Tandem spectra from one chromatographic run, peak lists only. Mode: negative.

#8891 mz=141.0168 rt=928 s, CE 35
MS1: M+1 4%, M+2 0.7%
#m/e,Intensity (%)
59.014,100.0

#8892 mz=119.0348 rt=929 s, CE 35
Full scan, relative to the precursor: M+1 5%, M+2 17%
#m/e,Intensity (%)
59.014,100.0

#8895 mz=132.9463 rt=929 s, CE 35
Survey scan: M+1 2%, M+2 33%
#m/e,Intensity (%)
59.014,100.0
113.041,15.3
63.980,14.3
94.081,14.1
65.044,14.0
75.036,13.3

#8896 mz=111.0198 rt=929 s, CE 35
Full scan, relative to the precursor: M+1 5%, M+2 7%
#m/e,Intensity (%)
111.019,100.0
81.238,35.1
89.776,31.6
92.223,31.1
103.988,30.6
95.415,30.2

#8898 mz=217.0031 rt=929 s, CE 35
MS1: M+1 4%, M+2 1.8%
#m/e,Intensity (%)
59.014,100.0
174.992,26.5
73.057,5.1
101.015,5.0

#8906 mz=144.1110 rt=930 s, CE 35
#m/e,Intensity (%)
61.988,100.0
65.083,71.3
66.896,69.9
112.125,64.9

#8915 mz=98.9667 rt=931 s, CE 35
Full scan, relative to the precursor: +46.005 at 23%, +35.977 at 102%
#m/e,Intensity (%)
60.993,100.0
59.013,47.9
74.792,30.0

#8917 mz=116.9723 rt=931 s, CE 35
#m/e,Intensity (%)
59.013,100.0
99.926,42.7
73.029,38.3
101.139,26.1

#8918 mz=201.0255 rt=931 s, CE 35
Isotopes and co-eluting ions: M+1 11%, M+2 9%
#m/e,Intensity (%)
59.014,100.0
111.008,12.8
63.057,11.7
79.896,11.2

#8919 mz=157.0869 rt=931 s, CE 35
#m/e,Intensity (%)
59.014,100.0

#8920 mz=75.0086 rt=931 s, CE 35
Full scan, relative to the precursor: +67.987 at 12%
#m/e,Intensity (%)
75.008,100.0
66.262,43.5
52.326,36.7
63.347,33.9
57.776,31.6

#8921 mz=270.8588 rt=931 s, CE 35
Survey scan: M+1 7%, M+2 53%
#m/e,Intensity (%)
59.013,100.0
179.057,88.1
56.060,78.3
71.026,74.1

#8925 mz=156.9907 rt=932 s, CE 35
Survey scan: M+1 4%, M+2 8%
#m/e,Intensity (%)
59.014,100.0

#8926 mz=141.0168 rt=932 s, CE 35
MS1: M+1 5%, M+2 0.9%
#m/e,Intensity (%)
59.014,100.0

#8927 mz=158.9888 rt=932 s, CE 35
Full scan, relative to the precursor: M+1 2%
#m/e,Intensity (%)
59.014,100.0
61.018,6.4
60.017,2.9

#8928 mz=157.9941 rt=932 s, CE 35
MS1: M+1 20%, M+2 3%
#m/e,Intensity (%)
59.014,100.0
60.017,32.0
89.096,2.4
150.821,2.2
143.159,2.1

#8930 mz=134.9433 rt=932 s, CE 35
#m/e,Intensity (%)
59.013,100.0
64.972,33.2
58.041,31.4
88.052,30.9

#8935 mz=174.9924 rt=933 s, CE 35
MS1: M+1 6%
#m/e,Intensity (%)
59.014,100.0
54.058,18.5
136.140,17.2
143.835,17.1
67.044,16.4

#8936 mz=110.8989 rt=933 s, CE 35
#m/e,Intensity (%)
84.306,100.0
63.392,79.1
90.491,77.6
60.934,74.9
55.075,74.6
78.424,74.1
65.737,72.3

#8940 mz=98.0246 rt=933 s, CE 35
#m/e,Intensity (%)
91.916,100.0
51.200,99.7
76.287,94.7
74.310,93.9
76.372,88.9
52.919,86.6
54.165,83.9
56.415,78.1

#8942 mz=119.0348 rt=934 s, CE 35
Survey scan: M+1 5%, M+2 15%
#m/e,Intensity (%)
59.014,100.0

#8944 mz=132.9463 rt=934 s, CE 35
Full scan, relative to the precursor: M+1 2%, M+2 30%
#m/e,Intensity (%)
59.014,100.0
68.840,19.3
118.732,17.2
53.582,17.2
98.355,16.6
90.349,16.5
81.256,16.2
82.441,16.1
50.541,16.0
92.461,15.8
61.385,15.4
122.209,14.9
96.017,14.8
52.452,14.8
87.509,14.0
51.959,13.7

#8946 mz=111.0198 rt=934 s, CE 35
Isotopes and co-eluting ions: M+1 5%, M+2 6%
#m/e,Intensity (%)
111.019,100.0
62.053,31.5
69.047,28.2
59.079,26.6

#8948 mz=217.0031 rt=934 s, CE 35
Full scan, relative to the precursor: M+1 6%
#m/e,Intensity (%)
59.014,100.0
174.992,26.1
195.058,5.8
171.054,5.2

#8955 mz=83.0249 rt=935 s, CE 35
#m/e,Intensity (%)
64.755,100.0
70.471,98.4
69.351,96.9
61.694,96.0
58.687,94.3
69.050,93.7
51.263,91.4
51.853,90.7
58.333,81.1
81.378,80.1
59.400,80.0

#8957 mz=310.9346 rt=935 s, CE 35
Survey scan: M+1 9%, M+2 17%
#m/e,Intensity (%)
59.013,100.0
183.012,72.3
149.980,44.9
81.097,42.0
150.005,40.8

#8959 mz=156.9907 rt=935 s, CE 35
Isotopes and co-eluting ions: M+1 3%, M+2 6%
#m/e,Intensity (%)
59.014,100.0

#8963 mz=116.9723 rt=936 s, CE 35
#m/e,Intensity (%)
59.013,100.0
73.029,57.2
99.925,37.3
75.008,29.1

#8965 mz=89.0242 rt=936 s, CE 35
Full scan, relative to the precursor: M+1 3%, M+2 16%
#m/e,Intensity (%)
89.024,100.0
58.334,40.1
52.928,37.1
53.059,36.8
51.486,33.8

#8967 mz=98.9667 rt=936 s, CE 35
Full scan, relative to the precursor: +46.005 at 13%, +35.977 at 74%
#m/e,Intensity (%)
60.993,100.0
52.379,22.3
56.411,20.4
74.442,20.1
55.669,19.3
73.038,19.1
55.532,18.6

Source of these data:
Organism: Vibrio cholerae
Acquired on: Thermo Fusion Orbitrap
Strain: N16961 background
Material: bacterial cells
Method: hilic neg
Sample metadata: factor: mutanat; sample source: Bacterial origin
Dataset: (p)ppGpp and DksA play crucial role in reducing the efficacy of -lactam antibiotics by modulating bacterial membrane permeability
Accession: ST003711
